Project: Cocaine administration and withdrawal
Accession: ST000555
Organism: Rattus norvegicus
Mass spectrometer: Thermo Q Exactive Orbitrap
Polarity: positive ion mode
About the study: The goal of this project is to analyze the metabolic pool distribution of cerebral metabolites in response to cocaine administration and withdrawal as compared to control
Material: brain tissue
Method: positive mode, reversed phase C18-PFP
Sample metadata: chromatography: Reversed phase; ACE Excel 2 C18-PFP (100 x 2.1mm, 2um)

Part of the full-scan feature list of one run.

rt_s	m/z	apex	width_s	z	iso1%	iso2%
30	97.0	4.3e4	11	-	-	-
31	209.8	4.2e4	12	-	-	-
32	308.3	5.2e4	4	-	-	-
32	453.4	2.9e4	3	-	-	-
32	256.9	2.8e4	2	-	-	-
32	188.2	2.7e4	4	-	-	-
32	263.8	2.7e4	4	-	-	-
32	278.9	2.6e4	2	-	-	-
32	729.1	2.4e4	4	-	-	-
32	362.6	2.3e4	6	-	-	-
32	268.0	2.2e4	3	-	-	-
33	247.9	6.6e4	4	-	-	-
33	514.0	3.0e4	5	-	-	-
33	258.2	2.8e4	3	-	-	-
33	480.7	2.5e4	2	-	-	-
33	508.6	2.4e4	3	-	-	-
33	322.7	2.3e4	4	-	-	-
33	280.1	2.2e4	3	-	-	-
33	591.9	2.2e4	5	-	-	-
33	184.2	8.2e4	2	-	-	-
33	304.6	7.2e4	3	-	-	-
33	402.5	6.1e4	3	-	-	-
33	231.0	4.3e4	3	-	-	-
33	268.9	4.3e4	5	-	-	-
33	414.5	4.3e4	3	-	-	-
33	306.8	4.2e4	4	-	-	-
33	417.5	3.4e4	3	-	-	-
33	529.5	3.4e4	4	-	-	-
33	262.0	3.3e4	3	-	-	-
33	404.6	3.2e4	3	-	-	-
33	428.4	3.1e4	4	-	-	-
33	639.0	3.1e4	4	-	-	-
33	333.7	2.9e4	3	-	-	-
33	330.9	2.8e4	3	-	-	-
33	282.9	2.8e4	5	-	-	-
33	516.5	2.5e4	4	-	-	-
33	590.0	2.4e4	4	-	-	-
33	528.1	2.3e4	3	-	-	-
33	361.7	2.3e4	3	-	-	-
33	609.9	2.3e4	3	-	-	-
33	479.4	2.2e4	3	-	-	-
33	458.1	2.2e4	4	-	-	-
33	432.3	2.1e4	2	-	-	-
34	192.9	9.7e4	4	-	-	-
34	134.2	8.8e4	3	-	-	-
34	304.0	6.0e4	4	-	-	-
34	466.8	5.6e4	3	-	-	-
34	416.6	5.1e4	3	-	-	-
34	306.3	4.4e4	4	1	29	-
34	444.8	4.2e4	5	-	-	-
34	249.9	4.2e4	4	-	-	-
34	415.7	3.9e4	4	-	-	-
34	596.3	3.9e4	8	-	-	-
34	317.6	3.8e4	3	-	-	-
34	332.0	3.3e4	4	-	-	-
34	459.8	3.2e4	3	-	-	-
34	256.0	3.1e4	3	-	-	-
34	473.3	3.0e4	2	-	-	-
34	542.9	3.0e4	3	-	-	-
34	86.3	2.9e4	4	-	-	-
34	429.8	2.9e4	3	-	-	-
34	319.8	2.8e4	3	-	-	-
34	756.6	2.7e4	3	-	-	-
34	652.8	2.7e4	3	-	-	-
34	601.1	2.7e4	4	-	-	-
34	437.4	2.6e4	3	-	-	-
34	515.4	2.6e4	3	-	-	-
34	347.9	2.6e4	3	-	-	-
34	524.2	2.6e4	3	-	-	-
34	471.8	2.5e4	3	-	-	-
34	665.3	2.5e4	3	-	-	-
34	438.6	2.5e4	3	-	-	-
34	423.2	2.5e4	2	-	-	-
34	501.4	2.4e4	4	-	-	-
34	246.2	2.4e4	2	-	-	-
34	709.7	2.3e4	4	1	55	-
34	373.8	2.2e4	3	-	-	-
34	461.0	2.2e4	4	-	-	-
34	535.6	2.2e4	3	-	-	-
34	345.9	2.2e4	4	-	-	-
34	408.1	2.2e4	3	-	-	-
34	253.1	2.1e4	5	-	-	-
34	413.7	2.1e4	3	-	-	-
34	251.1	8.1e4	4	-	-	-
34	254.8	6.6e4	3	-	-	-
34	401.7	6.2e4	3	-	-	-
34	262.8	6.2e4	3	-	-	-
34	400.4	5.8e4	3	-	-	-
34	161.1	5.4e4	5	-	-	-
34	260.9	4.8e4	4	-	-	-
34	252.2	4.5e4	3	-	-	-
34	486.0	3.9e4	3	-	-	-
34	305.8	3.6e4	3	-	-	-
34	403.6	3.5e4	3	-	-	-
34	318.6	3.5e4	3	-	-	-
34	624.0	3.5e4	3	-	-	-
34	520.6	3.3e4	2	-	-	-
34	514.6	3.1e4	3	-	-	-
34	494.0	2.6e4	4	-	-	-
34	683.5	2.5e4	5	-	-	-
34	500.8	2.5e4	3	-	-	-
34	270.9	2.5e4	3	-	-	-
34	784.5	2.4e4	3	-	-	-
34	593.8	2.2e4	2	-	-	-
34	585.2	2.2e4	2	-	-	-
34	235.9	5.3e4	4	-	-	-
34	552.4	3.0e4	3	-	-	-
34	348.6	2.9e4	3	-	-	-
34	487.2	2.7e4	4	-	-	-
34	286.8	2.6e4	3	-	-	-
34	436.4	2.4e4	2	-	-	-
34	142.4	2.3e4	5	-	-	-
34	266.4	2.2e4	3	-	-	-
34	549.8	2.1e4	4	-	-	-
35	301.0	4.7e4	1	-	-	-
35	309.2	3.3e4	7	-	-	-
35	302.9	2.5e4	5	-	-	-
35	560.0	2.2e4	4	-	-	-
35	549.1	2.2e4	2	-	-	-
35	360.5	2.1e4	3	-	-	-
35	215.1	6.1e4	2	-	-	-
35	173.1	3.7e4	2	-	-	-
36	298.3	4.4e4	2	-	-	-
36	373.0	3.4e4	3	-	-	-
36	540.8	3.1e4	2	-	-	-
36	320.9	3.0e4	2	-	-	-
36	698.9	2.7e4	4	-	-	-
36	676.3	2.6e4	3	-	-	-
36	719.7	2.4e4	3	-	-	-
36	112.2	2.1e4	4	-	-	-
36	478.2	2.5e4	4	-	-	-
36	604.0	2.5e4	2	-	-	-
36	592.5	2.4e4	3	-	-	-
36	210.2	2.3e4	3	-	-	-
36	609.0	2.5e4	4	-	-	-
36	504.9	2.5e4	6	-	-	-
36	505.7	2.1e4	4	-	-	-
37	526.7	6.5e4	2	-	-	-
37	136.4	5.6e4	3	-	-	-
37	528.8	5.1e4	2	-	-	-
37	598.6	4.8e4	2	-	-	-
37	746.5	4.7e4	3	-	-	-
37	934.4	4.3e4	2	-	-	-
37	227.1	4.3e4	3	-	-	-
37	678.9	4.1e4	3	-	-	-
37	834.3	3.9e4	2	-	-	-
37	446.8	3.6e4	2	-	-	-
37	670.9	2.9e4	2	-	-	-
37	108.4	2.7e4	3	-	-	-
37	775.6	2.5e4	5	-	-	-
37	893.3	2.3e4	5	-	-	-
37	81.2	2.3e4	3	-	-	-
37	573.9	2.1e4	6	-	-	-
37	806.8	2.1e4	2	-	-	-
37	546.8	1.0e5	2	1	20	-
37	646.6	9.9e4	3	1	44	-
37	85.1	9.5e4	4	-	-	-
37	159.1	8.6e4	3	-	-	-
37	594.8	6.7e4	3	1	58	-
37	614.7	6.5e4	2	1	54	-
37	310.9	6.4e4	3	-	-	-
37	782.5	6.0e4	3	-	-	-
37	632.6	5.3e4	2	-	-	-
37	530.5	4.8e4	3	-	-	-
37	952.5	4.2e4	5	-	-	-
37	750.6	3.9e4	4	1	70	-
37	374.9	3.7e4	4	-	-	-
37	639.7	3.5e4	5	-	-	-
37	865.8	3.4e4	2	-	-	-
37	567.6	2.3e4	6	-	-	-
38	394.8	9.6e4	2	-	-	-
38	698.6	8.8e4	4	-	-	-
38	730.7	8.6e4	3	-	-	-
38	662.6	8.0e4	3	1	41	-
38	462.8	7.9e4	3	-	-	-
38	714.6	7.3e4	3	-	-	-
38	782.2	6.9e4	4	-	-	-
38	682.6	6.7e4	3	-	-	-
38	109.0	6.7e4	3	-	-	-
38	442.8	6.6e4	3	-	-	-
38	648.7	6.3e4	3	1	59	-
38	580.7	5.9e4	3	-	-	-
38	800.4	5.8e4	1	1	70	-
38	798.6	5.8e4	4	1	58	-
38	882.5	5.4e4	2	1	70	-
38	850.6	5.1e4	3	1	45	-
38	344.9	5.0e4	3	-	-	-
38	666.6	4.9e4	4	-	-	-
38	918.4	4.8e4	5	-	-	-
38	762.6	4.7e4	4	-	-	-
38	564.8	4.7e4	3	-	-	-
38	732.6	4.6e4	5	-	-	-
38	678.4	4.6e4	3	-	-	-
38	868.5	4.6e4	3	-	-	-
38	612.5	4.1e4	5	-	-	-
38	772.5	3.8e4	2	-	-	-
38	378.7	3.7e4	2	-	-	-
38	616.6	3.6e4	3	-	-	-
38	538.1	3.4e4	2	-	-	-
38	671.9	3.3e4	5	-	-	-
